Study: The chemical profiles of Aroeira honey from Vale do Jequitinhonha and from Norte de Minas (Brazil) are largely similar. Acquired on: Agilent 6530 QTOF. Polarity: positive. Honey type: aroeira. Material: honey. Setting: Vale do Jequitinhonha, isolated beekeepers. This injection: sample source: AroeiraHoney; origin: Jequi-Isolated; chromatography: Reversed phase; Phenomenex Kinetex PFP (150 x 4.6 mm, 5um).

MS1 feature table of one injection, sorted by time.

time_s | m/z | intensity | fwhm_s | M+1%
459 | 113.061 | 9.5e2 | 4 | -
459 | 299.164 | 9.3e2 | 7 | -
460 | 291.134 | 2.1e3 | 5 | -
460 | 298.165 | 1.3e3 | 5 | -
460 | 160.110 | 1.0e3 | 13 | -
460 | 448.211 | 9.6e2 | 5 | -
460 | 334.127 | 1.8e3 | 6 | -
460 | 315.160 | 1.6e3 | 3 | -
461 | 263.127 | 1.1e3 | 3 | -
461 | 128.951 | 1.9e3 | 55 | -
461 | 122.968 | 1.5e3 | 6 | -
461 | 105.032 | 1.3e3 | 5 | -
461 | 247.146 | 1.2e3 | 4 | -
462 | 400.197 | 1.9e3 | 4 | -
462 | 279.160 | 1.3e3 | 15 | -
462 | 127.041 | 1.2e3 | 9 | -
462 | 135.044 | 1.1e3 | 13 | -
462 | 501.159 | 9.3e2 | 4 | -
462 | 196.098 | 1.5e3 | 9 | -
462 | 148.077 | 1.0e3 | 10 | -
462 | 247.143 | 9.8e2 | 4 | -
463 | 264.124 | 2.5e3 | 4 | -
463 | 389.177 | 1.4e3 | 2 | -
463 | 313.122 | 1.3e3 | 7 | -
463 | 312.144 | 2.2e3 | 11 | -
463 | 244.942 | 2.1e3 | 48 | -
463 | 208.097 | 9.5e2 | 5 | -
464 | 367.101 | 2.4e3 | 10 | -
464 | 123.098 | 1.3e3 | 6 | -
464 | 136.114 | 1.2e3 | 5 | -
464 | 162.093 | 1.3e3 | 7 | -
464 | 427.160 | 1.3e3 | 2 | -
465 | 333.105 | 2.8e3 | 26 | -
465 | 311.138 | 1.5e3 | 17 | -
465 | 219.078 | 1.4e3 | 6 | -
465 | 287.063 | 1.2e3 | 5 | -
465 | 175.086 | 1.1e3 | 5 | -
466 | 262.135 | 3.4e3 | 12 | 26
466 | 153.139 | 3.2e3 | 43 | -
466 | 943.992 | 1.4e3 | 15 | -
466 | 414.268 | 1.2e3 | 5 | -
467 | 529.152 | 3.4e3 | 5 | -
467 | 113.964 | 2.2e3 | 17 | -
467 | 166.959 | 1.4e3 | 27 | -
467 | 309.097 | 2.3e3 | 8 | -
467 | 279.157 | 1.2e3 | 9 | -
467 | 135.080 | 1.1e3 | 7 | -
468 | 360.155 | 1.8e3 | 11 | -
468 | 261.181 | 1.4e3 | 7 | -
468 | 170.998 | 1.2e3 | 21 | -
468 | 290.138 | 9.8e2 | 5 | -
468 | 161.062 | 2.1e3 | 11 | -
468 | 290.141 | 1.5e3 | 4 | -
469 | 245.082 | 1.2e3 | 3 | -
469 | 579.291 | 9.4e2 | 7 | -
469 | 129.102 | 1.4e3 | 24 | -
470 | 149.061 | 1.7e3 | 8 | -
470 | 277.097 | 1.6e3 | 11 | -
470 | 273.184 | 1.2e3 | 26 | -
470 | 151.029 | 1.1e3 | 8 | -
470 | 264.124 | 2.2e3 | 4 | -
470 | 309.123 | 1.3e3 | 12 | -
470 | 105.035 | 1.2e3 | 14 | -
470 | 255.269 | 1.1e3 | 7 | -
470 | 446.797 | 9.6e2 | 32 | -
471 | 297.241 | 2.2e3 | 24 | -
471 | 141.959 | 1.3e3 | 5 | -
471 | 114.066 | 1.3e3 | 20 | -
472 | 253.108 | 1.5e3 | 3 | -
472 | 122.055 | 1.2e3 | 7 | -
472 | 157.077 | 3.4e3 | 4 | -
472 | 179.069 | 1.4e3 | 4 | -
472 | 217.132 | 9.6e2 | 4 | -
473 | 382.148 | 1.5e3 | 8 | -
473 | 289.092 | 1.3e3 | 11 | -
473 | 127.038 | 1.2e3 | 14 | -
473 | 414.271 | 1.2e3 | 28 | -
474 | 275.109 | 2.7e3 | 13 | -
474 | 329.172 | 2.0e3 | 31 | -
474 | 441.806 | 9.5e2 | 3 | -
475 | 231.120 | 2.3e3 | 18 | -
475 | 146.061 | 1.9e3 | 6 | -
475 | 126.968 | 1.3e3 | 22 | -
475 | 223.100 | 1.1e3 | 4 | -
475 | 151.112 | 9.3e2 | 8 | -
475 | 309.096 | 1.2e3 | 6 | -
475 | 201.124 | 9.7e2 | 7 | -
476 | 310.127 | 1.5e3 | 15 | -
476 | 147.091 | 1.1e3 | 18 | -
476 | 257.129 | 9.5e2 | 4 | -
476 | 258.170 | 9.3e2 | 12 | -
476 | 138.964 | 2.1e3 | 11 | -
476 | 193.929 | 1.4e3 | 2 | -
476 | 144.084 | 1.3e3 | 4 | -
476 | 353.303 | 1.1e3 | 7 | -
477 | 327.135 | 3.6e3 | 4 | 36
477 | 479.168 | 1.6e3 | 4 | -
477 | 207.032 | 1.3e3 | 15 | -
477 | 349.096 | 1.1e3 | 5 | -
477 | 303.143 | 1.1e3 | 4 | -
477 | 176.070 | 2.2e3 | 4 | -
477 | 387.162 | 1.8e3 | 6 | -
477 | 225.109 | 1.6e3 | 14 | -
477 | 188.106 | 1.1e3 | 7 | -
477 | 233.135 | 1.1e3 | 5 | -
477 | 343.135 | 9.9e2 | 4 | -
478 | 371.169 | 1.8e3 | 4 | -
478 | 127.073 | 1.4e3 | 11 | -
478 | 149.059 | 2.1e3 | 10 | -
478 | 117.058 | 1.5e3 | 4 | -
478 | 391.206 | 1.1e3 | 9 | -
478 | 237.130 | 1.1e3 | 3 | -
478 | 324.145 | 1.0e3 | 6 | -
478 | 313.179 | 9.5e2 | 10 | -
479 | 319.130 | 2.9e3 | 18 | -
479 | 107.050 | 2.6e3 | 6 | -
479 | 240.061 | 2.6e3 | 6 | -
479 | 236.130 | 2.5e3 | 5 | -
479 | 359.122 | 1.8e3 | 3 | -
479 | 365.105 | 1.7e3 | 14 | -
479 | 119.048 | 1.6e3 | 3 | -
479 | 120.056 | 1.6e3 | 5 | -
479 | 218.081 | 1.4e3 | 2 | -
479 | 279.159 | 1.3e3 | 14 | -
479 | 229.095 | 1.2e3 | 5 | -
479 | 234.044 | 2.6e3 | 4 | -
479 | 108.057 | 2.3e3 | 4 | -
479 | 360.106 | 2.0e3 | 7 | -
479 | 305.153 | 1.9e3 | 7 | -
479 | 314.161 | 1.8e3 | 11 | -
479 | 332.020 | 1.2e3 | 4 | -
479 | 441.800 | 1.1e3 | 6 | -
480 | 305.150 | 2.2e3 | 6 | -
480 | 485.129 | 1.4e3 | 4 | -
480 | 265.023 | 1.3e3 | 14 | -
480 | 311.134 | 1.0e3 | 4 | -
480 | 449.190 | 9.3e2 | 3 | -
480 | 445.796 | 2.7e3 | 64 | -
480 | 393.298 | 1.8e3 | 25 | -
480 | 181.075 | 1.6e3 | 5 | -
480 | 160.112 | 1.2e3 | 12 | -
481 | 254.093 | 2.7e3 | 5 | -
481 | 144.081 | 1.4e3 | 4 | -
481 | 325.273 | 1.0e3 | 6 | -
481 | 186.147 | 1.6e3 | 4 | -
481 | 330.186 | 1.1e3 | 3 | -
481 | 170.997 | 9.7e2 | 5 | -
482 | 310.129 | 1.8e3 | 8 | -
482 | 111.044 | 9.9e2 | 5 | -
482 | 152.982 | 1.4e3 | 6 | -
482 | 228.103 | 1.1e3 | 4 | -
483 | 309.100 | 2.4e3 | 5 | -
483 | 110.975 | 2.2e3 | 44 | -
483 | 296.149 | 2.1e3 | 12 | -
483 | 408.166 | 1.4e3 | 15 | -
483 | 124.963 | 1.2e3 | 13 | -
483 | 363.113 | 1.1e3 | 9 | -
483 | 446.798 | 1.0e3 | 19 | -
483 | 165.055 | 9.5e2 | 6 | -
483 | 234.148 | 1.9e3 | 36 | -
483 | 281.105 | 9.5e2 | 4 | -
484 | 340.138 | 1.2e3 | 4 | -
484 | 351.156 | 9.7e2 | 5 | -
484 | 258.077 | 2.1e3 | 4 | -
484 | 309.125 | 1.2e3 | 14 | -
484 | 194.117 | 1.2e3 | 23 | -
484 | 255.268 | 9.8e2 | 6 | -
485 | 289.088 | 1.6e3 | 12 | -
485 | 351.079 | 1.5e3 | 11 | -
485 | 108.081 | 1.2e3 | 16 | -
485 | 238.106 | 1.5e3 | 4 | -
485 | 201.123 | 1.0e3 | 7 | -
485 | 316.994 | 9.7e2 | 24 | -
486 | 132.101 | 1.8e3 | 13 | -
486 | 193.103 | 1.2e3 | 4 | -
486 | 191.000 | 1.1e3 | 5 | -
486 | 178.129 | 9.9e2 | 8 | -
486 | 178.085 | 1.8e3 | 4 | -
486 | 193.931 | 1.3e3 | 12 | -
486 | 112.998 | 1.1e3 | 17 | -
487 | 132.045 | 3.1e3 | 4 | -
487 | 382.150 | 1.4e3 | 7 | -
487 | 192.138 | 9.8e2 | 14 | -
487 | 227.125 | 1.8e3 | 5 | -
487 | 530.205 | 1.3e3 | 5 | -
487 | 216.124 | 9.6e2 | 10 | -
488 | 242.092 | 2.7e3 | 4 | -
488 | 223.063 | 1.1e3 | 19 | -
488 | 311.139 | 1.1e3 | 15 | -
488 | 124.077 | 1.4e3 | 7 | -
489 | 331.129 | 2.9e3 | 4 | 32
489 | 365.104 | 1.3e3 | 5 | -
489 | 175.920 | 1.1e3 | 5 | -
489 | 203.117 | 9.3e2 | 4 | -
489 | 529.203 | 3.3e3 | 10 | -
489 | 150.122 | 1.4e3 | 4 | -
489 | 145.085 | 1.1e3 | 5 | -
490 | 257.092 | 1.3e3 | 5 | -
490 | 303.145 | 1.2e3 | 5 | -
490 | 154.975 | 9.7e2 | 14 | -
490 | 266.139 | 2.5e3 | 4 | -
490 | 201.103 | 2.5e3 | 4 | -
490 | 356.134 | 2.1e3 | 3 | -
490 | 327.134 | 1.9e3 | 6 | -
490 | 152.981 | 1.1e3 | 15 | -
491 | 305.156 | 1.2e3 | 7 | -
491 | 109.076 | 9.8e2 | 10 | -
491 | 127.072 | 9.7e2 | 4 | -
492 | 133.928 | 1.7e3 | 17 | -
492 | 149.056 | 1.4e3 | 6 | -
492 | 565.272 | 1.1e3 | 3 | -
492 | 123.116 | 9.5e2 | 16 | -
493 | 371.168 | 3.5e3 | 5 | 30
493 | 148.076 | 1.8e3 | 2 | -
493 | 451.170 | 1.6e3 | 3 | -
493 | 279.159 | 1.5e3 | 10 | -
493 | 337.136 | 1.1e3 | 5 | -
493 | 310.130 | 1.1e3 | 3 | -
493 | 247.143 | 9.5e2 | 6 | -
494 | 279.135 | 2.1e3 | 4 | -
494 | 134.941 | 1.0e3 | 4 | -
494 | 138.964 | 1.1e3 | 29 | -
495 | 225.109 | 2.5e3 | 6 | -
495 | 408.165 | 1.9e3 | 7 | -
495 | 390.177 | 1.5e3 | 7 | -
495 | 194.120 | 9.3e2 | 8 | -
495 | 136.075 | 9.3e2 | 3 | -
495 | 201.122 | 1.3e3 | 5 | -
495 | 258.114 | 1.1e3 | 6 | -
495 | 301.201 | 1.0e3 | 5 | -
496 | 321.144 | 2.7e3 | 7 | 24
496 | 218.066 | 1.4e3 | 7 | -
496 | 122.967 | 1.0e3 | 11 | -
496 | 303.135 | 3.3e3 | 3 | -
496 | 331.129 | 2.9e3 | 8 | -
496 | 332.118 | 2.1e3 | 7 | -
496 | 179.069 | 1.1e3 | 2 | -
496 | 213.065 | 1.1e3 | 5 | -
496 | 411.115 | 1.0e3 | 6 | -
497 | 276.124 | 2.0e3 | 10 | -
497 | 193.930 | 1.2e3 | 26 | -
497 | 368.202 | 1.0e3 | 4 | -
497 | 259.079 | 1.0e3 | 5 | -
497 | 230.100 | 1.4e3 | 7 | -
497 | 156.079 | 1.1e3 | 8 | -
497 | 289.090 | 9.8e2 | 7 | -
497 | 161.106 | 9.8e2 | 6 | -
498 | 290.114 | 2.6e3 | 5 | -
498 | 135.044 | 2.4e3 | 4 | -
498 | 105.034 | 1.3e3 | 6 | -
499 | 207.112 | 1.6e3 | 6 | -
499 | 114.064 | 1.3e3 | 10 | -
499 | 145.083 | 1.1e3 | 11 | -
499 | 363.117 | 1.1e3 | 23 | -
499 | 121.029 | 2.4e3 | 16 | -
499 | 259.081 | 1.6e3 | 10 | -
499 | 141.958 | 1.3e3 | 10 | -
500 | 410.135 | 2.0e3 | 4 | -
500 | 208.110 | 1.4e3 | 4 | -
500 | 267.070 | 1.0e3 | 4 | -
500 | 208.105 | 1.7e3 | 5 | -
500 | 129.102 | 1.4e3 | 35 | -
500 | 310.126 | 1.2e3 | 12 | -
501 | 329.172 | 2.1e3 | 45 | -
501 | 347.088 | 1.1e3 | 7 | -
501 | 174.077 | 1.1e3 | 11 | -
501 | 185.108 | 1.7e3 | 8 | -
501 | 279.134 | 1.7e3 | 5 | -
501 | 133.065 | 1.4e3 | 5 | -
501 | 347.085 | 1.1e3 | 19 | -
502 | 274.107 | 2.8e3 | 5 | 29
502 | 266.110 | 2.3e3 | 4 | -
502 | 391.285 | 1.7e3 | 25 | -
502 | 360.106 | 1.5e3 | 4 | -
502 | 259.077 | 1.1e3 | 4 | -
502 | 175.918 | 1.1e3 | 6 | -
502 | 272.186 | 9.5e2 | 5 | -
503 | 304.131 | 2.4e3 | 3 | -
503 | 334.106 | 1.3e3 | 10 | -
503 | 137.965 | 1.2e3 | 6 | -
503 | 275.108 | 1.2e3 | 9 | -
503 | 463.172 | 9.8e2 | 20 | -
503 | 267.119 | 1.7e3 | 4 | -
504 | 319.127 | 1.0e3 | 6 | -
504 | 170.998 | 1.0e3 | 8 | -
505 | 151.112 | 1.0e3 | 26 | -
505 | 363.112 | 9.8e2 | 4 | -
505 | 355.186 | 2.7e3 | 5 | -
505 | 311.139 | 1.3e3 | 19 | -
505 | 152.981 | 1.3e3 | 11 | -
505 | 179.070 | 1.2e3 | 15 | -
505 | 313.176 | 1.1e3 | 36 | -
506 | 283.173 | 2.7e3 | 5 | -
506 | 321.124 | 2.5e3 | 6 | 28
506 | 400.152 | 2.0e3 | 4 | -
506 | 152.108 | 1.3e3 | 3 | -
506 | 105.033 | 1.3e3 | 9 | -
506 | 199.088 | 1.1e3 | 4 | -
507 | 105.070 | 2.7e3 | 5 | -
507 | 289.094 | 1.5e3 | 6 | -
507 | 357.099 | 9.7e2 | 5 | -
507 | 289.118 | 9.7e2 | 4 | -
507 | 194.117 | 1.6e3 | 7 | -
507 | 123.118 | 1.2e3 | 6 | -
507 | 509.177 | 1.1e3 | 4 | -
507 | 111.046 | 9.5e2 | 5 | -
508 | 499.142 | 3.0e3 | 4 | 28
508 | 265.022 | 1.2e3 | 5 | -
508 | 217.104 | 2.0e3 | 18 | -
508 | 315.157 | 1.9e3 | 36 | -
508 | 122.968 | 1.3e3 | 5 | -
508 | 158.996 | 1.2e3 | 3 | -
508 | 208.134 | 1.1e3 | 8 | -
509 | 507.266 | 1.3e3 | 5 | -
509 | 137.060 | 1.3e3 | 8 | -
509 | 109.065 | 1.2e3 | 12 | -
509 | 225.112 | 1.2e3 | 10 | -
509 | 289.090 | 1.0e3 | 6 | -
509 | 140.953 | 9.7e2 | 4 | -
510 | 114.066 | 9.8e2 | 12 | -
510 | 320.131 | 1.5e3 | 3 | -
510 | 116.071 | 1.4e3 | 4 | -
510 | 245.092 | 1.2e3 | 6 | -
510 | 207.030 | 1.1e3 | 11 | -
511 | 317.114 | 3.0e3 | 8 | -
511 | 287.110 | 1.7e3 | 7 | -
511 | 375.158 | 1.5e3 | 4 | -
511 | 116.932 | 1.2e3 | 20 | -
511 | 186.149 | 1.0e3 | 14 | -
511 | 389.177 | 3.2e3 | 5 | 28
512 | 325.119 | 3.1e3 | 4 | 33
512 | 244.942 | 1.8e3 | 27 | -
512 | 241.095 | 1.3e3 | 10 | -
512 | 315.107 | 1.3e3 | 3 | -
512 | 306.155 | 1.0e3 | 9 | -
512 | 166.959 | 1.5e3 | 41 | -
512 | 332.130 | 1.1e3 | 4 | -
512 | 171.091 | 9.5e2 | 10 | -
512 | 201.124 | 9.2e2 | 12 | -
513 | 303.143 | 1.3e3 | 16 | -
513 | 214.087 | 1.1e3 | 3 | -
513 | 210.113 | 1.9e3 | 5 | -
513 | 263.139 | 1.6e3 | 3 | -
513 | 169.076 | 1.6e3 | 5 | -
513 | 161.061 | 1.3e3 | 5 | -
513 | 109.077 | 9.7e2 | 13 | -
513 | 216.118 | 9.6e2 | 7 | -
514 | 297.033 | 1.1e3 | 11 | -
514 | 223.063 | 1.0e3 | 22 | -
514 | 333.146 | 1.4e3 | 10 | -
514 | 335.168 | 1.3e3 | 8 | -
514 | 363.116 | 9.8e2 | 4 | -
514 | 349.177 | 9.2e2 | 8 | -
515 | 335.164 | 1.3e3 | 7 | -
515 | 336.156 | 1.2e3 | 3 | -
515 | 162.055 | 1.1e3 | 3 | -
516 | 265.026 | 1.6e3 | 4 | -
516 | 301.002 | 1.4e3 | 4 | -
516 | 186.147 | 1.4e3 | 5 | -
516 | 227.080 | 3.3e3 | 5 | -
516 | 289.119 | 3.3e3 | 5 | -
516 | 127.054 | 1.4e3 | 5 | -
516 | 116.057 | 1.0e3 | 6 | -
517 | 275.050 | 2.7e3 | 9 | -
517 | 161.077 | 1.5e3 | 4 | -
517 | 447.132 | 1.5e3 | 3 | -
517 | 341.021 | 1.5e3 | 4 | -
517 | 103.055 | 1.3e3 | 6 | -
517 | 162.111 | 1.0e3 | 9 | -
517 | 373.184 | 2.9e3 | 10 | 28
517 | 425.141 | 1.5e3 | 4 | -
517 | 365.105 | 1.4e3 | 21 | -
517 | 127.023 | 9.3e2 | 4 | -
518 | 157.077 | 1.1e3 | 4 | -
518 | 201.104 | 1.0e3 | 7 | -
518 | 136.112 | 1.5e3 | 9 | -
518 | 310.123 | 9.3e2 | 3 | -
519 | 244.098 | 2.6e3 | 5 | -
519 | 533.220 | 1.4e3 | 5 | -
519 | 201.126 | 1.2e3 | 9 | -
519 | 233.132 | 1.1e3 | 8 | -
519 | 229.065 | 9.9e2 | 5 | -
519 | 317.113 | 3.6e3 | 5 | 31
519 | 349.096 | 1.5e3 | 11 | -
519 | 245.100 | 1.3e3 | 11 | -
519 | 121.085 | 1.1e3 | 10 | -
519 | 102.945 | 9.9e2 | 22 | -
519 | 311.136 | 9.5e2 | 6 | -
519 | 170.997 | 9.4e2 | 20 | -
520 | 280.145 | 2.4e3 | 4 | -
520 | 275.048 | 1.6e3 | 5 | 31
520 | 148.076 | 1.3e3 | 6 | -
520 | 127.041 | 1.0e3 | 4 | -
520 | 127.075 | 9.7e2 | 8 | -
521 | 382.148 | 1.6e3 | 41 | -
521 | 406.138 | 1.5e3 | 5 | -
521 | 340.163 | 1.1e3 | 5 | -
521 | 228.111 | 1.3e3 | 3 | -
521 | 236.127 | 1.0e3 | 4 | -
522 | 431.181 | 1.7e3 | 4 | -
